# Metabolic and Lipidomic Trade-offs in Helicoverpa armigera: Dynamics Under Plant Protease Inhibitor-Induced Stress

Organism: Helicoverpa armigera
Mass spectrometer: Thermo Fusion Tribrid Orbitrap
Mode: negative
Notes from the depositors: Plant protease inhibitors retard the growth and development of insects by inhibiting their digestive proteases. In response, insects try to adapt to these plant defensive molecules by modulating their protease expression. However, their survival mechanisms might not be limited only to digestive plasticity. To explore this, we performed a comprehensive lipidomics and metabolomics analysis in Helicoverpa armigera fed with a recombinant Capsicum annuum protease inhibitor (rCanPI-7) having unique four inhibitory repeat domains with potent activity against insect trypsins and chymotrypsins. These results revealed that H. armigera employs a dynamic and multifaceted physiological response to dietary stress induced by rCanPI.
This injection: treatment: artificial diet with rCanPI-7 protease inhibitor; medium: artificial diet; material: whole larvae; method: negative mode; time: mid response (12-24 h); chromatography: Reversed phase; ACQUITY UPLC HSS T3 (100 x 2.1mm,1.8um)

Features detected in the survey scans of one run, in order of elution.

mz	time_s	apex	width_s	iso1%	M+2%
319.079	39	2.3e4	13	-	-
267.147	39	2.1e4	7	-	-
280.105	39	2.0e4	9	-	-
288.158	39	1.7e4	7	-	-
283.104	39	1.4e4	9	-	-
383.231	39	1.3e4	13	-	-
338.089	41	7.4e4	11	-	-
359.113	41	7.3e4	13	-	-
415.957	41	6.9e4	7	-	-
261.125	41	6.3e4	11	-	-
463.126	41	6.1e4	13	-	-
279.073	41	5.3e4	9	-	-
298.881	41	4.9e4	7	-	-
359.117	41	4.9e4	11	-	-
248.034	41	4.6e4	7	-	-
388.199	41	4.0e4	7	-	-
656.224	41	3.5e4	9	-	-
252.118	41	3.4e4	7	-	-
525.309	41	2.9e4	9	-	-
277.157	41	2.7e4	7	-	-
360.088	41	2.6e4	7	-	-
338.173	41	2.2e4	7	-	-
324.167	41	2.2e4	7	-	-
295.067	41	2.2e4	7	-	-
258.183	41	1.6e4	7	-	-
294.157	42	8.0e4	7	-	-
323.099	42	7.1e4	9	-	-
313.151	42	6.7e4	9	-	-
307.094	42	5.9e4	11	-	-
790.439	42	5.3e4	7	-	-
389.110	42	4.3e4	11	-	-
370.188	42	3.8e4	7	-	-
444.153	42	3.8e4	9	-	-
409.173	42	3.6e4	13	-	-
322.115	42	3.5e4	11	-	-
261.135	42	3.4e4	16	-	-
284.115	42	3.1e4	11	-	-
459.309	42	2.9e4	14	-	-
365.182	42	2.8e4	13	-	-
467.169	42	2.6e4	7	-	-
523.244	42	2.5e4	9	-	-
395.194	42	1.6e4	13	-	-
457.293	44	1.0e5	16	27	-
598.248	44	9.4e4	9	-	-
433.136	44	9.3e4	13	18	-
481.137	44	8.9e4	9	-	-
375.167	44	8.1e4	9	-	-
335.172	44	6.7e4	9	-	-
431.157	44	5.8e4	7	-	-
395.208	44	5.4e4	9	-	-
339.167	44	5.3e4	9	-	-
419.121	44	5.3e4	16	-	-
574.348	44	4.6e4	7	-	-
289.166	44	4.1e4	13	-	-
317.198	44	3.9e4	11	-	-
537.294	44	3.2e4	9	-	-
416.267	44	3.1e4	11	-	-
363.133	44	3.1e4	7	-	-
353.183	44	3.1e4	13	-	-
445.116	44	3.1e4	9	-	-
387.131	44	2.9e4	7	-	-
437.204	44	2.8e4	9	-	-
433.210	44	2.7e4	7	-	-
273.135	44	2.6e4	14	-	-
427.175	44	2.5e4	7	-	-
303.145	44	2.5e4	11	-	-
312.026	44	2.4e4	9	-	-
351.167	44	2.4e4	11	-	-
343.141	44	2.4e4	11	-	-
379.161	44	2.3e4	7	-	-
482.289	44	2.3e4	18	-	-
616.294	44	1.9e4	9	-	-
384.225	44	1.9e4	7	-	-
333.156	44	1.7e4	9	-	-
322.142	44	1.6e4	9	-	-
385.152	44	1.6e4	7	-	-
407.185	44	1.6e4	7	-	-
275.151	44	1.5e4	11	-	-
257.140	44	1.5e4	11	-	-
430.282	44	1.5e4	7	-	-
314.198	44	1.3e4	11	-	-
445.173	46	9.5e4	7	-	-
413.183	46	9.1e4	13	21	-
271.156	46	8.6e4	14	15	-
418.282	46	7.9e4	13	20	-
464.278	46	7.5e4	11	-	-
491.288	46	6.5e4	11	-	-
275.187	46	6.4e4	9	-	-
451.105	46	4.9e4	14	28	-
317.067	46	4.5e4	9	-	-
480.200	46	4.0e4	7	-	-
301.063	46	4.0e4	7	-	-
398.133	46	3.7e4	13	-	-
317.161	46	3.4e4	13	-	-
367.198	46	3.2e4	11	-	-
448.239	46	3.1e4	9	46	-
419.193	46	3.1e4	9	-	-
437.267	46	2.9e4	16	-	-
287.187	46	2.9e4	9	-	-
367.177	46	2.9e4	11	-	-
255.124	46	2.8e4	9	-	-
365.034	46	2.8e4	9	-	-
286.167	46	2.6e4	9	-	-
357.193	46	2.6e4	14	-	-
291.146	46	2.3e4	11	-	-
432.244	46	2.1e4	7	-	-
309.156	46	2.1e4	9	-	-
457.209	46	2.0e4	18	-	-
342.229	46	2.0e4	11	-	-
421.209	46	1.9e4	9	-	-
413.267	46	1.9e4	13	-	-
238.024	46	1.8e4	13	-	-
319.177	46	1.8e4	9	-	-
328.129	46	1.8e4	7	-	-
349.129	46	1.7e4	11	-	-
429.191	46	1.6e4	11	-	-
315.182	46	1.4e4	11	-	-
582.273	46	1.4e4	14	-	-
941.514	48	6.4e4	9	50	-
429.214	48	5.4e4	16	25	-
462.288	48	5.3e4	11	25	-
331.140	48	5.2e4	11	-	-
328.057	48	3.2e4	13	-	-
361.223	48	3.1e4	14	-	-
506.254	48	2.7e4	14	-	-
434.195	48	2.7e4	7	-	-
371.256	48	2.7e4	9	-	-
445.209	48	2.6e4	9	-	-
430.228	48	2.3e4	9	-	-
453.175	48	2.2e4	7	-	-
465.227	48	2.0e4	9	-	-
451.220	48	1.8e4	9	-	-
431.230	48	1.7e4	14	-	-
363.240	48	1.7e4	7	-	-
555.259	48	1.6e4	7	-	-
337.129	48	1.4e4	20	-	-
419.230	48	1.2e4	13	-	-
323.172	48	1.2e4	7	-	-
403.271	50	8.0e4	11	25	-
299.187	50	7.7e4	14	18	-
359.208	50	4.4e4	13	-	-
445.246	50	4.2e4	18	-	-
303.218	50	4.1e4	11	-	-
494.252	50	4.0e4	9	-	-
391.154	50	3.1e4	9	-	-
510.247	50	3.1e4	9	-	-
411.167	50	3.0e4	9	-	-
347.088	50	2.8e4	13	-	-
375.159	50	2.5e4	7	-	-
409.165	50	1.8e4	9	-	-
401.219	50	1.4e4	9	-	-
359.172	50	1.3e4	16	-	-
373.224	50	1.2e4	16	-	-
485.240	50	1.2e4	18	-	-
415.283	50	1.1e4	9	-	-
385.224	50	1.1e4	9	-	-
385.235	50	1.1e4	7	-	-
229.145	50	1.1e4	11	-	-
283.156	50	1.0e4	9	-	-
529.304	50	1.0e4	7	-	-
397.272	51	1.0e5	11	20	-
447.135	51	9.4e4	9	24	-
267.067	51	9.1e4	9	-	-
323.187	51	7.4e4	16	15	-
447.261	51	5.4e4	16	22	-
329.246	51	5.3e4	14	-	-
512.301	51	5.2e4	14	32	-
594.307	51	4.3e4	13	-	-
510.285	51	3.6e4	13	-	-
309.132	51	2.8e4	14	-	-
411.180	51	2.7e4	16	-	-
433.245	51	2.6e4	11	-	-
497.277	51	2.4e4	9	-	-
612.318	51	2.2e4	14	-	-
247.156	51	2.1e4	7	-	-
337.187	51	2.0e4	13	-	-
497.158	51	1.8e4	11	-	-
685.419	51	1.7e4	7	-	-
503.252	51	1.7e4	14	-	-
297.172	51	1.6e4	16	-	-
525.259	51	1.5e4	9	-	-
281.046	51	1.5e4	7	-	-
453.287	51	1.5e4	7	-	-
427.199	51	1.5e4	14	-	-
414.251	51	1.5e4	14	-	-
643.336	51	1.4e4	9	-	-
582.253	51	1.4e4	9	-	-
439.247	51	1.4e4	7	-	-
405.205	51	1.3e4	13	-	-
403.235	51	1.3e4	13	-	-
401.255	51	1.3e4	16	-	-
450.298	51	1.3e4	7	-	-
669.424	51	1.2e4	9	-	-
534.249	51	1.2e4	7	-	-
409.272	51	1.1e4	7	-	-
508.329	53	6.4e4	11	36	-
484.304	53	5.7e4	13	23	-
598.339	53	4.9e4	9	31	-
371.208	53	3.2e4	11	-	-
269.140	53	3.0e4	20	-	-
